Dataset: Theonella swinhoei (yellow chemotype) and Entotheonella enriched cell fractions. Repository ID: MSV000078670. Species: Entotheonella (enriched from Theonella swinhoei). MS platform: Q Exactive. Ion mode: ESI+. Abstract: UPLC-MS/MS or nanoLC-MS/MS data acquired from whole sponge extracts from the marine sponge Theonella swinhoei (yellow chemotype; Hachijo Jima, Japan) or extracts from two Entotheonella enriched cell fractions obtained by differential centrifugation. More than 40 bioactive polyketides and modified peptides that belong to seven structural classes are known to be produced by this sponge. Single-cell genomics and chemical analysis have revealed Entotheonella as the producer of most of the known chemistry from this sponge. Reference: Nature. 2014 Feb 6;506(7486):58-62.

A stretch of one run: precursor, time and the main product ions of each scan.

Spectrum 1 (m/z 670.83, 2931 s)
(149.0233, 59)
(175.1329, 38)
(227.2005, 59)
(239.2367, 37)
(285.0091, 44)
(299.0614, 35)
(355.0696, 42)
(359.0277, 25)
(590.5118, 100)
(591.5146, 41)

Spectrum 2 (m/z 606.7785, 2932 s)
(133.0858, 21)
(149.0235, 18)
(157.1224, 42)
(175.1329, 100)
(233.1748, 31)
(256.2626, 18)
(268.2640, 19)
(270.2792, 23)
(282.2787, 29)
(591.5469, 43)

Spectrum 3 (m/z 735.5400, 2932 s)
(157.1224, 16)
(175.1329, 35)
(184.0734, 17)
(227.1998, 13)
(233.1745, 12)
(313.2734, 36)
(325.2732, 24)
(520.3003, 44)
(521.3037, 100)
(522.3026, 45)

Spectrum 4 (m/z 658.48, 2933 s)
(227.2006, 50)
(233.1746, 63)
(264.2685, 51)
(276.2685, 65)
(278.2841, 72)
(290.2839, 58)
(464.2379, 47)
(576.4961, 100)
(577.4999, 59)
(578.5110, 48)

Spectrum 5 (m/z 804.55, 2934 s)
(171.0052, 3)
(175.1328, 6)
(189.0159, 5)
(227.2001, 3)
(233.1745, 3)
(301.1407, 30)
(302.1440, 6)
(413.2659, 100)
(414.2692, 34)
(415.2719, 5)

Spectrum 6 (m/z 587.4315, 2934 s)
(133.0863, 12)
(149.0234, 15)
(157.1223, 42)
(175.1330, 100)
(227.2002, 36)
(228.2040, 20)
(233.1748, 26)
(301.1401, 13)
(413.2651, 32)
(457.1677, 16)

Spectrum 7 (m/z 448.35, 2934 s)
(149.0234, 100)
(149.0446, 11)
(150.0268, 11)
(167.0555, 17)
(168.0557, 6)
(225.0429, 6)
(359.0283, 13)
(360.0285, 29)
(361.0262, 29)
(362.0263, 9)

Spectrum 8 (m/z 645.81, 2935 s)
(157.1224, 14)
(171.1379, 14)
(175.1330, 30)
(227.2005, 13)
(264.2684, 100)
(265.2719, 18)
(276.2684, 42)
(278.2839, 48)
(290.2840, 62)
(309.2784, 16)

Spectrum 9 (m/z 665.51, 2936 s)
(175.1329, 8)
(227.2003, 4)
(233.1742, 4)
(264.2683, 43)
(265.2719, 10)
(276.2682, 4)
(278.2839, 100)
(279.2872, 23)
(290.2835, 6)
(359.0281, 9)

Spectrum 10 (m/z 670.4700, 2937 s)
(149.0234, 34)
(175.1330, 22)
(227.2005, 29)
(239.2368, 17)
(285.0094, 26)
(299.0615, 20)
(355.0698, 24)
(588.4969, 15)
(590.5120, 100)
(591.5154, 46)

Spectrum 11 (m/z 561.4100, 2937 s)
(117.0913, 47)
(149.0234, 13)
(157.1224, 18)
(171.0992, 17)
(173.0786, 18)
(175.1329, 28)
(227.2005, 100)
(228.2040, 21)
(301.1409, 14)
(413.2661, 55)

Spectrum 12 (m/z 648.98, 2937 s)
(157.1224, 3)
(175.1330, 6)
(233.1745, 2)
(264.2685, 50)
(265.2719, 10)
(276.2686, 3)
(278.2841, 100)
(279.2874, 23)
(290.2840, 4)
(376.2513, 3)

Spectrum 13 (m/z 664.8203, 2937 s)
(175.1328, 7)
(227.2006, 4)
(264.2683, 43)
(265.2715, 10)
(278.2840, 100)
(279.2874, 20)
(290.2833, 5)
(359.0284, 8)
(376.2523, 3)
(532.5082, 4)

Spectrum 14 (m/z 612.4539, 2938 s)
(157.1223, 30)
(175.1329, 68)
(227.2004, 82)
(233.1744, 25)
(285.0094, 35)
(299.0613, 38)
(355.0694, 34)
(443.1769, 37)
(499.2393, 100)
(500.2427, 41)

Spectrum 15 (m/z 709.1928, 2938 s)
(157.1224, 33)
(175.1329, 85)
(227.2004, 38)
(233.1745, 41)
(299.2576, 35)
(313.2727, 36)
(340.3571, 50)
(413.2661, 51)
(537.4879, 100)
(538.4915, 48)

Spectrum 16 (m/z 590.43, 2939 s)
(133.0859, 22)
(149.0236, 30)
(157.1223, 49)
(159.1383, 6)
(175.1329, 100)
(233.1746, 33)
(285.0081, 11)
(362.1442, 7)
(413.2669, 19)
(414.2667, 10)

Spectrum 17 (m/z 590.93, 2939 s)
(133.0861, 21)
(149.0233, 27)
(157.1223, 46)
(175.1330, 100)
(233.1743, 37)
(239.0948, 30)
(285.0093, 96)
(299.0615, 36)
(355.0694, 53)
(413.2644, 18)

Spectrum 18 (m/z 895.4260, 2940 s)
(72.0451, 3)
(72.0816, 4)
(100.0762, 15)
(193.0681, 3)
(195.0838, 13)
(343.1725, 12)
(358.1958, 100)
(359.1989, 23)
(360.1962, 4)
(389.1600, 7)

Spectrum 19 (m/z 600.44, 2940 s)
(175.1329, 100)
(176.1363, 13)
(227.2005, 9)
(233.1745, 48)
(255.2310, 9)
(389.2499, 15)
(413.2655, 24)
(447.2921, 22)
(505.3334, 19)
(563.3749, 17)

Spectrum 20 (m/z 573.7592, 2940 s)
(133.0860, 4)
(149.0233, 5)
(157.1223, 13)
(175.1329, 28)
(176.1363, 3)
(199.1693, 9)
(227.2005, 100)
(233.1744, 9)
(255.2317, 13)
(413.2663, 7)

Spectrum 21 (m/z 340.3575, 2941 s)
(57.0707, 2)
(69.0706, 2)
(71.0863, 2)
(74.0971, 12)
(81.0706, 1)
(83.0863, 1)
(95.0861, 1)
(97.1017, 1)
(111.1172, 1)
(340.3572, 100)

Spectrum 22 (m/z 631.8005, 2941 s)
(149.0234, 15)
(157.1223, 22)
(175.1329, 50)
(227.2004, 12)
(233.1746, 21)
(264.2684, 55)
(265.2721, 10)
(278.2840, 100)
(279.2874, 25)
(413.2657, 9)

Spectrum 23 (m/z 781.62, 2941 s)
(175.1329, 3)
(227.2004, 96)
(228.2037, 18)
(255.2316, 100)
(256.2348, 21)
(257.2377, 2)
(393.2973, 7)
(413.2661, 4)

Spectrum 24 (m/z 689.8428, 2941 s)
(149.0233, 62)
(157.1223, 39)
(175.1329, 100)
(184.0733, 71)
(233.1745, 41)
(299.0613, 39)
(357.0677, 40)
(572.5015, 42)
(590.5120, 40)
(591.5149, 49)

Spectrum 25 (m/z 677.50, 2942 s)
(157.1222, 29)
(175.1330, 66)
(177.1638, 21)
(184.0734, 83)
(233.1746, 24)
(259.2417, 29)
(264.2682, 26)
(278.2840, 73)
(290.2841, 28)
(340.3572, 100)

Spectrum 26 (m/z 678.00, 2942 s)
(149.0234, 13)
(157.1223, 16)
(175.1330, 40)
(177.1638, 14)
(184.0734, 54)
(259.2418, 22)
(264.2684, 18)
(278.2840, 49)
(290.2840, 15)
(340.3572, 100)

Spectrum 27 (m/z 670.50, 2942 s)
(149.0233, 21)
(175.1330, 17)
(227.2004, 22)
(239.2368, 12)
(285.0092, 17)
(299.0614, 14)
(355.0696, 16)
(590.5117, 100)
(591.5151, 44)
(592.5184, 9)

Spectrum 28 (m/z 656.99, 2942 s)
(157.1224, 41)
(175.1329, 96)
(227.2004, 85)
(233.1746, 44)
(416.1473, 34)
(429.2327, 100)
(430.2365, 34)
(576.4962, 74)
(577.4992, 36)
(578.5052, 19)

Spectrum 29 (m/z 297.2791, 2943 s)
(55.0551, 34)
(57.0707, 87)
(69.0706, 100)
(71.0863, 69)
(81.0705, 46)
(83.0861, 88)
(85.1018, 41)
(95.0860, 51)
(97.1017, 90)
(109.1015, 35)

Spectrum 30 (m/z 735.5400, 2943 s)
(157.1222, 28)
(175.1329, 61)
(184.0733, 26)
(233.1745, 27)
(313.2735, 59)
(325.2733, 37)
(520.3006, 45)
(521.3037, 100)
(522.3036, 45)
(551.5038, 29)

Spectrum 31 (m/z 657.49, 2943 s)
(157.1223, 46)
(175.1329, 100)
(227.2004, 73)
(233.1745, 40)
(416.1473, 26)
(429.2324, 71)
(430.2355, 29)
(563.3754, 23)
(576.4967, 89)
(577.4998, 43)

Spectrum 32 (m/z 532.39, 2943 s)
(157.1223, 37)
(175.1329, 78)
(177.0886, 30)
(227.2007, 27)
(233.1738, 30)
(251.0465, 41)
(371.2241, 55)
(413.2663, 100)
(414.2707, 33)
(426.7974, 27)

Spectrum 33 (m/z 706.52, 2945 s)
(227.2005, 83)
(233.1744, 100)
(278.2840, 29)
(282.2788, 35)
(298.2733, 31)
(340.3575, 78)
(355.0694, 30)
(535.4722, 70)
(537.4871, 84)
(605.2780, 38)

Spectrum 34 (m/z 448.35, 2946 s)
(149.0234, 100)
(149.0436, 18)
(150.0266, 10)
(167.0554, 24)
(168.0555, 8)
(225.0430, 10)
(359.0281, 18)
(360.0285, 41)
(361.0261, 41)
(362.0262, 13)

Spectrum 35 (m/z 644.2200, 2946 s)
(149.0232, 19)
(157.1224, 41)
(175.1330, 89)
(233.1746, 25)
(264.2682, 100)
(276.2686, 37)
(278.2838, 24)
(290.2841, 44)
(309.2786, 22)
(340.3571, 21)

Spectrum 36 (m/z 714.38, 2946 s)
(195.0838, 20)
(299.1097, 13)
(504.2690, 15)
(518.2858, 9)
(520.3004, 60)
(521.3040, 19)
(523.4721, 15)
(658.3144, 24)
(659.3174, 11)
(714.3770, 100)

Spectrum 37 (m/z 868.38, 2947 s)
(195.0838, 11)
(255.2317, 4)
(283.2630, 5)
(302.1332, 7)
(343.1723, 6)
(358.1958, 100)
(359.1988, 24)
(360.1951, 4)
(389.1599, 23)
(390.1636, 6)

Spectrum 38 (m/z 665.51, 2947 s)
(175.1328, 5)
(227.2004, 2)
(264.2683, 40)
(265.2719, 8)
(278.2839, 100)
(279.2873, 23)
(340.3577, 2)
(359.0281, 6)
(376.2516, 3)
(532.5090, 4)

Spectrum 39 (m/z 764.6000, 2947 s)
(175.1332, 3)
(227.2005, 91)
(228.2038, 17)
(255.2317, 100)
(256.2350, 20)

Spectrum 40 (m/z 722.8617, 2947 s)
(157.1223, 21)
(175.1330, 48)
(301.1411, 24)
(313.2734, 100)
(314.2766, 23)
(413.2660, 86)
(414.2692, 24)
(535.4722, 34)
(537.4877, 30)
(551.5034, 28)

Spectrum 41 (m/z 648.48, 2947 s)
(157.1222, 2)
(175.1327, 4)
(264.2683, 39)
(265.2718, 8)
(278.2839, 100)
(279.2872, 23)
(290.2836, 2)
(340.3570, 6)
(376.2518, 3)

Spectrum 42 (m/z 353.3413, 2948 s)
(57.0707, 16)
(69.0706, 100)
(70.0740, 6)
(71.0863, 13)
(81.0705, 9)
(83.0861, 12)
(85.1017, 8)
(95.0861, 11)
(97.1017, 11)
(109.1015, 8)

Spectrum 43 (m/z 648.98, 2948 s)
(157.1223, 2)
(175.1328, 6)
(233.1745, 2)
(264.2683, 49)
(265.2716, 8)
(278.2839, 100)
(279.2873, 23)
(340.3569, 6)
(376.2509, 2)
(457.2654, 3)

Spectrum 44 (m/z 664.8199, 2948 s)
(175.1328, 5)
(264.2682, 40)
(265.2717, 8)
(278.2838, 100)
(279.2872, 22)
(290.2836, 2)
(340.3566, 2)
(359.0276, 5)
(376.2511, 4)
(532.5090, 4)

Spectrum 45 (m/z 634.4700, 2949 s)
(149.0235, 3)
(157.1222, 5)
(175.1330, 11)
(233.1747, 5)
(264.2683, 100)
(265.2718, 21)
(278.2838, 4)
(340.3570, 6)
(457.2640, 12)
(458.2666, 4)

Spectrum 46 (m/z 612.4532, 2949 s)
(157.1223, 40)
(175.1329, 87)
(227.2004, 100)
(233.1747, 31)
(285.0094, 43)
(299.0612, 50)
(355.0696, 42)
(499.2395, 56)
(500.2431, 23)
(537.2110, 25)

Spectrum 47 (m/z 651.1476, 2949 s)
(157.1223, 7)
(175.1329, 16)
(233.1747, 7)
(264.2684, 100)
(265.2719, 28)
(278.2840, 74)
(279.2874, 36)
(280.2908, 5)
(340.3571, 13)
(457.2640, 16)

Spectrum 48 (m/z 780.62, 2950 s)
(227.2004, 94)
(228.2038, 14)
(255.2316, 100)
(256.2349, 18)

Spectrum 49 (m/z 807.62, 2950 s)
(175.1330, 3)
(199.1692, 7)
(227.2004, 95)
(228.2038, 14)
(255.2316, 100)
(256.2349, 18)
(283.2629, 9)
(413.2667, 3)
(414.2687, 3)

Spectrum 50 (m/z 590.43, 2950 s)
(133.0860, 21)
(149.0233, 32)
(157.1223, 58)
(159.1379, 10)
(175.1329, 100)
(176.1364, 9)
(233.1742, 26)
(265.1796, 11)
(282.2794, 9)
(413.2664, 19)

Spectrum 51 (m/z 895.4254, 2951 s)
(72.0451, 4)
(91.0581, 4)
(100.0762, 18)
(195.0838, 13)
(199.1693, 4)
(343.1723, 11)
(358.1957, 100)
(359.1989, 24)
(360.1956, 4)
(389.1597, 8)

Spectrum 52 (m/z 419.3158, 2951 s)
(57.0707, 27)
(59.0500, 8)
(69.0707, 8)
(71.0863, 47)
(85.1018, 22)
(89.0603, 7)
(109.1016, 7)
(127.1119, 7)
(149.0234, 100)
(150.0267, 8)

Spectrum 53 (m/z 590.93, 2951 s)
(133.0859, 22)
(149.0234, 20)
(157.1223, 50)
(175.1329, 100)
(233.1753, 31)
(239.0954, 27)
(285.0095, 85)
(299.0618, 33)
(355.0693, 41)
(413.2674, 21)

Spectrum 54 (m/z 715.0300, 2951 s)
(149.0233, 19)
(195.0838, 31)
(227.2003, 18)
(299.1096, 18)
(464.2368, 16)
(504.2688, 21)
(520.3004, 100)
(521.3035, 37)
(658.3143, 38)
(659.3179, 18)

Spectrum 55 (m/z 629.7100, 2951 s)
(149.0233, 15)
(157.1224, 16)
(175.1329, 36)
(227.2005, 60)
(233.1746, 12)
(264.2684, 41)
(278.2839, 100)
(279.2873, 20)
(413.2659, 11)
(499.2396, 12)

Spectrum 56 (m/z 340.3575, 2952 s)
(57.0708, 2)
(69.0706, 1)
(71.0862, 1)
(74.0971, 11)
(83.0861, 1)
(85.1018, 1)
(97.1015, 1)
(340.3571, 100)

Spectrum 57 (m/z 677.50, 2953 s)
(233.1746, 12)
(255.2320, 6)
(259.2418, 10)
(264.2681, 9)
(276.2686, 8)
(278.2841, 33)
(279.2873, 8)
(290.2839, 10)
(340.3572, 100)
(675.4234, 16)

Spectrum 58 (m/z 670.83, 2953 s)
(149.0233, 41)
(175.1329, 25)
(227.2004, 35)
(239.2367, 36)
(285.0092, 19)
(299.0615, 16)
(355.0694, 18)
(385.2946, 19)
(590.5118, 100)
(591.5153, 42)

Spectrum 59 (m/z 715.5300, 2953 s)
(149.0233, 21)
(175.1329, 18)
(195.0839, 32)
(227.2004, 21)
(299.1095, 19)
(504.2686, 21)
(520.3005, 100)
(521.3037, 43)
(658.3143, 32)
(659.3163, 20)

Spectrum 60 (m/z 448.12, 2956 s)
(149.0235, 100)
(149.0445, 45)
(167.0554, 55)
(168.0555, 16)
(225.0430, 21)
(226.0434, 15)
(359.0283, 41)
(360.0286, 100)
(361.0260, 96)
(362.0259, 28)

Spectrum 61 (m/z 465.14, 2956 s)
(149.0449, 23)
(167.0555, 30)
(168.0556, 10)
(225.0425, 9)
(342.0180, 9)
(359.0283, 39)
(360.0286, 100)
(361.0261, 99)
(362.0261, 25)
(363.0241, 9)

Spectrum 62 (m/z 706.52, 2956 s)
(149.0235, 60)
(157.1223, 48)
(175.1330, 100)
(184.0733, 54)
(227.2004, 40)
(233.1742, 37)
(340.3571, 58)
(535.4719, 57)
(537.4875, 31)
(706.5291, 24)

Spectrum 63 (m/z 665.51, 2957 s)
(157.1224, 2)
(175.1329, 5)
(233.1744, 2)
(264.2684, 34)
(265.2720, 7)
(278.2840, 100)
(279.2874, 22)
(359.0281, 7)
(376.2509, 3)
(532.5092, 4)

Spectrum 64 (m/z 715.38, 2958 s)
(149.0233, 19)
(195.0838, 28)
(227.2004, 21)
(299.1095, 16)
(504.2690, 21)
(520.3002, 100)
(521.3034, 38)
(658.3141, 31)
(659.3174, 19)
(715.3796, 74)

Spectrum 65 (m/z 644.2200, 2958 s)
(149.0235, 32)
(157.1224, 42)
(171.1380, 33)
(175.1330, 100)
(233.1745, 35)
(264.2684, 93)
(276.2683, 38)
(278.2844, 33)
(290.2837, 29)
(309.2787, 41)

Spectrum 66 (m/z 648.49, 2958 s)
(175.1329, 4)
(264.2684, 32)
(265.2719, 7)
(278.2841, 100)
(279.2874, 21)
(376.2510, 3)

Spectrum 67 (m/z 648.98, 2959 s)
(175.1330, 5)
(255.2319, 3)
(264.2684, 38)
(265.2719, 7)
(278.2840, 100)
(279.2874, 23)
(280.2917, 2)
(340.3575, 2)
(376.2515, 2)
(457.2643, 9)

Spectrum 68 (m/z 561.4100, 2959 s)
(157.1226, 8)
(171.0993, 5)
(173.0785, 4)
(175.1330, 18)
(224.2371, 5)
(227.2005, 100)
(228.2039, 19)
(233.1746, 9)
(301.1404, 6)
(413.2662, 32)

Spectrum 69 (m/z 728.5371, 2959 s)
(157.1223, 12)
(175.1329, 33)
(195.0029, 17)
(233.1747, 15)
(340.3571, 100)
(359.0282, 11)
(534.2800, 17)
(537.4874, 81)
(538.4910, 54)
(539.4941, 15)

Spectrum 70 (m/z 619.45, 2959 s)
(171.1379, 34)
(175.1329, 100)
(227.2004, 41)
(233.1744, 45)
(239.1064, 14)
(264.2679, 17)
(282.2788, 15)
(283.2627, 55)
(340.3564, 35)
(603.5447, 14)

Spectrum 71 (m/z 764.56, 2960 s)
(175.1329, 4)
(227.2004, 94)
(228.2038, 16)
(255.2316, 100)
(256.2350, 22)
(393.2943, 3)

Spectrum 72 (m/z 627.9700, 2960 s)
(157.1223, 20)
(175.1329, 40)
(223.0635, 22)
(227.2004, 100)
(264.2683, 22)
(278.2839, 51)
(285.0094, 43)
(299.0613, 40)
(355.0697, 48)
(359.0282, 26)

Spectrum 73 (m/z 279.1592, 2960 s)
(57.0707, 17)
(81.0009, 5)
(81.0705, 5)
(95.0861, 5)
(118.9428, 31)
(136.9532, 22)
(149.0233, 100)
(150.0266, 9)
(160.9895, 29)
(179.0000, 61)

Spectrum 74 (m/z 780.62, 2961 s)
(167.0341, 3)
(227.2005, 95)
(228.2038, 14)
(255.2317, 100)
(256.2350, 17)

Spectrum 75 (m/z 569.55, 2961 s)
(157.1223, 8)
(175.1330, 14)
(227.2004, 21)
(228.2039, 4)
(233.1745, 4)
(257.2473, 100)
(258.2507, 18)
(275.2580, 4)
(278.2840, 10)
(285.2777, 14)

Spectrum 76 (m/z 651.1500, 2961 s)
(157.1224, 6)
(175.1329, 13)
(255.2316, 6)
(264.2683, 82)
(265.2719, 22)
(278.2840, 100)
(279.2873, 47)
(280.2908, 6)
(457.2642, 27)
(458.2665, 9)

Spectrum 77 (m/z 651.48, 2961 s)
(175.1329, 20)
(233.1747, 8)
(255.2316, 10)
(264.2684, 100)
(265.2719, 32)
(278.2840, 70)
(279.2873, 60)
(280.2910, 9)
(457.2642, 41)
(458.2673, 14)

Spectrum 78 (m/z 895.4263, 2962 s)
(72.0452, 3)
(87.0447, 4)
(91.0581, 4)
(100.0762, 16)
(195.0839, 13)
(343.1725, 12)
(358.1958, 100)
(359.1990, 23)
(360.1953, 4)
(389.1600, 7)

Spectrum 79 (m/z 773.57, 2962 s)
(175.1329, 100)
(184.0733, 28)
(233.1746, 45)
(285.0092, 17)
(299.0612, 22)
(355.0695, 28)
(359.0278, 23)
(383.2036, 20)
(413.2657, 34)
(578.3436, 21)

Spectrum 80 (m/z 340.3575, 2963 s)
(57.0707, 5)
(69.0706, 5)
(71.0863, 4)
(74.0971, 11)
(81.0706, 1)
(83.0861, 3)
(95.0860, 2)
(97.1017, 3)
(111.1172, 2)
(340.3571, 100)

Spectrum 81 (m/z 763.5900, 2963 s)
(175.1329, 5)
(227.2005, 91)
(228.2040, 15)
(255.2317, 100)
(256.2352, 17)
(393.2961, 2)

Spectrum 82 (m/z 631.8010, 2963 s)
(157.1224, 11)
(175.1330, 28)
(195.0838, 8)
(233.1748, 10)
(255.2323, 9)
(264.2684, 100)
(278.2841, 56)
(279.2878, 14)
(389.1605, 8)
(457.2643, 44)

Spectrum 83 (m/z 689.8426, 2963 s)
(149.0234, 62)
(157.1223, 28)
(175.1330, 66)
(184.0734, 100)
(233.1745, 27)
(278.2842, 16)
(282.2790, 21)
(572.5016, 27)
(590.5125, 28)
(591.5152, 36)

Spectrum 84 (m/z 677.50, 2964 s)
(157.1223, 22)
(175.1329, 49)
(184.0735, 42)
(233.1747, 21)
(264.2688, 20)
(276.2685, 21)
(278.2841, 100)
(279.2877, 23)
(290.2838, 29)
(675.4232, 22)

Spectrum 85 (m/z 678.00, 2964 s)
(157.1223, 24)
(175.1330, 51)
(177.1637, 21)
(184.0734, 49)
(233.1745, 21)
(259.2422, 26)
(264.2686, 21)
(278.2840, 100)
(279.2873, 23)
(290.2837, 28)

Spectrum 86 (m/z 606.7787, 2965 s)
(133.0859, 20)
(149.0233, 16)
(157.1223, 41)
(175.1330, 100)
(233.1745, 31)
(256.2635, 18)
(268.2632, 15)
(282.2783, 16)
(285.0094, 16)
(591.5458, 19)

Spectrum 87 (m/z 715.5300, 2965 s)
(175.1329, 14)
(195.0839, 29)
(227.2005, 17)
(299.1094, 16)
(464.2372, 15)
(504.2687, 21)
(520.3002, 100)
(521.3033, 37)
(658.3145, 30)
(659.3173, 15)

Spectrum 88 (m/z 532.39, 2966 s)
(157.1224, 44)
(175.1330, 95)
(177.0887, 32)
(233.1740, 33)
(251.0464, 73)
(278.2838, 35)
(301.1410, 33)
(371.2237, 33)
(413.2734, 100)
(414.2760, 35)

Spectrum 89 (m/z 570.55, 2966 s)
(175.1328, 4)
(187.1692, 2)
(227.2005, 4)
(257.2472, 100)
(258.2506, 21)
(259.2537, 3)
(275.2578, 6)
(284.2947, 2)
(285.2782, 14)
(286.2814, 4)

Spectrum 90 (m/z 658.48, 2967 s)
(227.2006, 24)
(233.1746, 31)
(264.2683, 24)
(276.2684, 30)
(278.2840, 100)
(290.2841, 42)
(576.4962, 48)
(577.4995, 28)
(578.5081, 20)
(656.3242, 20)

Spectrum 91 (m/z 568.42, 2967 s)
(135.1169, 2)
(175.1331, 3)
(227.2003, 6)
(257.2472, 100)
(258.2507, 13)
(275.2578, 6)
(284.2938, 2)
(285.2782, 16)
(286.2814, 2)

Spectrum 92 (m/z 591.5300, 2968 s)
(149.0233, 9)
(157.1222, 48)
(175.1329, 100)
(233.1748, 30)
(239.0941, 35)
(285.0094, 87)
(299.0616, 39)
(355.0691, 46)
(547.4034, 18)
(575.3991, 16)

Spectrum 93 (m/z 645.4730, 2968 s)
(157.1224, 15)
(171.1378, 13)
(175.1329, 31)
(227.2001, 7)
(233.1742, 9)
(264.2684, 62)
(276.2681, 16)
(278.2840, 100)
(290.2833, 9)
(309.2778, 18)

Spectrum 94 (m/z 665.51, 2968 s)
(175.1328, 5)
(264.2684, 29)
(265.2718, 6)
(278.2840, 100)
(279.2874, 21)
(359.0278, 5)
(376.2512, 3)
(532.5099, 4)

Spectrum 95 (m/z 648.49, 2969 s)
(233.1746, 2)
(255.2318, 2)
(264.2681, 27)
(265.2715, 6)
(278.2837, 100)
(279.2870, 21)
(376.2512, 3)

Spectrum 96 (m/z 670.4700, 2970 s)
(149.0234, 16)
(175.1329, 14)
(227.2004, 16)
(233.1745, 6)
(285.0092, 8)
(355.0695, 7)
(359.0280, 6)
(590.5118, 100)
(591.5150, 42)
(592.5189, 9)

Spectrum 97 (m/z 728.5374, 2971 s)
(157.1223, 14)
(175.1329, 39)
(195.0030, 35)
(233.1747, 16)
(340.3573, 24)
(385.2039, 15)
(534.2795, 28)
(537.4876, 100)
(538.4910, 62)
(539.4946, 16)

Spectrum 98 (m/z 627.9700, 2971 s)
(175.1329, 36)
(223.0634, 36)
(227.2003, 100)
(278.2840, 36)
(285.0092, 74)
(286.0103, 25)
(299.0610, 52)
(355.0695, 70)
(356.0692, 30)
(359.0276, 40)

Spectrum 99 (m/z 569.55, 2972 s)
(175.1326, 3)
(227.2002, 5)
(257.2473, 100)
(258.2507, 17)
(275.2577, 6)
(285.2784, 13)
(286.2820, 3)

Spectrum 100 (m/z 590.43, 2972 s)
(133.0859, 22)
(149.0233, 22)
(157.1224, 51)
(175.1329, 100)
(176.1366, 13)
(233.1744, 26)
(257.2474, 24)
(258.2512, 28)
(307.2610, 17)
(423.1725, 15)

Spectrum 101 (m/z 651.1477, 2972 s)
(157.1223, 11)
(175.1329, 25)
(233.1744, 11)
(255.2318, 13)
(264.2683, 91)
(265.2718, 25)
(278.2840, 100)
(279.2873, 48)
(457.2644, 31)
(458.2677, 10)

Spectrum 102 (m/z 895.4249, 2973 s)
(72.0452, 3)
(72.0816, 4)
(91.0581, 3)
(100.0762, 16)
(195.0840, 14)
(343.1726, 12)
(358.1960, 100)
(359.1991, 25)
(360.1958, 4)
(389.1601, 8)

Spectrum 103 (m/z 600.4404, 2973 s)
(175.1329, 100)
(233.1745, 40)
(257.2473, 76)
(258.2505, 19)
(271.2630, 77)
(272.2664, 22)
(285.2785, 57)
(297.2787, 16)
(299.2938, 63)
(447.2914, 16)

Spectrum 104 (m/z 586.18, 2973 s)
(157.1222, 5)
(175.1329, 11)
(227.2004, 27)
(228.2038, 5)
(257.2473, 100)
(258.2508, 21)
(271.2629, 15)
(272.2666, 6)
(285.2785, 48)
(286.2819, 11)

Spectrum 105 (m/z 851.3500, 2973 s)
(195.0838, 21)
(285.0094, 38)
(299.0614, 32)
(355.0698, 47)
(356.0705, 17)
(358.1957, 100)
(359.0280, 38)
(359.1988, 23)
(389.1600, 31)
(390.1649, 14)

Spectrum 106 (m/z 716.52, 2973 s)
(149.0234, 12)
(195.0839, 28)
(464.2373, 16)
(504.2683, 15)
(520.3005, 100)
(521.3037, 43)
(522.3028, 15)
(658.3145, 23)
(659.3185, 13)
(714.3769, 77)

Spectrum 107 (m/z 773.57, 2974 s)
(175.1330, 100)
(184.0733, 44)
(233.1748, 42)
(299.0610, 16)
(307.2620, 16)
(355.0706, 18)
(359.0284, 15)
(413.2663, 30)
(578.3414, 45)
(579.3458, 16)

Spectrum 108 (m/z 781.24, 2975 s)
(199.1693, 6)
(227.2005, 97)
(228.2039, 17)
(255.2318, 100)
(256.2350, 21)
(257.2376, 2)
(283.2629, 8)
(393.2971, 2)
(413.2669, 3)

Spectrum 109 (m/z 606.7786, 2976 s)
(133.0860, 23)
(149.0235, 18)
(157.1223, 51)
(175.1329, 100)
(191.1430, 22)
(225.0419, 13)
(233.1747, 37)
(285.0090, 18)
(299.0606, 11)
(355.0692, 15)

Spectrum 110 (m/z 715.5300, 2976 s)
(195.0838, 28)
(299.1094, 15)
(301.1254, 10)
(464.2371, 15)
(504.2692, 20)
(520.3004, 100)
(521.3036, 40)
(522.3033, 11)
(658.3143, 30)
(659.3181, 17)

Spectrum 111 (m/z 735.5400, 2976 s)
(175.1329, 13)
(227.2005, 96)
(228.2039, 9)
(233.1746, 5)
(255.2318, 100)
(256.2352, 13)
(313.2735, 8)
(520.3008, 13)
(521.3041, 30)
(522.3033, 12)

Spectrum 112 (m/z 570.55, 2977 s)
(157.1223, 2)
(175.1333, 4)
(227.2007, 5)
(257.2473, 100)
(258.2507, 20)
(259.2538, 3)
(275.2582, 6)
(284.2945, 2)
(285.2781, 15)
(286.2816, 3)

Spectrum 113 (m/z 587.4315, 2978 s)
(157.1223, 11)
(175.1329, 21)
(227.2003, 9)
(228.2038, 7)
(233.1745, 6)
(257.2472, 100)
(258.2507, 22)
(285.2785, 53)
(286.2819, 13)
(587.4393, 6)

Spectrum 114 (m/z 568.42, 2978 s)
(135.1169, 2)
(157.1223, 3)
(175.1329, 4)
(227.2004, 8)
(257.2473, 100)
(258.2505, 12)
(275.2580, 5)
(284.2947, 2)
(285.2783, 15)
(286.2817, 2)

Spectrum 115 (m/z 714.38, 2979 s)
(195.0838, 24)
(299.1098, 11)
(464.2375, 11)
(504.2685, 14)
(518.2842, 9)
(520.3004, 75)
(521.3033, 25)
(658.3144, 26)
(659.3172, 11)
(714.3768, 100)

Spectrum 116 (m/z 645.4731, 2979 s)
(149.0232, 12)
(157.1224, 20)
(175.1328, 50)
(191.1431, 9)
(233.1745, 17)
(264.2683, 63)
(276.2685, 15)
(278.2839, 100)
(279.2874, 10)
(290.2837, 10)

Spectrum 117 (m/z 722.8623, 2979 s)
(175.1330, 24)
(227.2005, 25)
(228.2040, 15)
(255.2317, 21)
(256.2351, 18)
(313.2731, 29)
(413.2658, 12)
(535.4722, 100)
(536.4757, 29)
(537.4874, 16)

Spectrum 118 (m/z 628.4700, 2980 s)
(149.0233, 27)
(157.1225, 19)
(175.1329, 40)
(227.2005, 100)
(264.2684, 30)
(278.2840, 66)
(285.0093, 31)
(299.0613, 26)
(355.0698, 29)
(499.2389, 34)
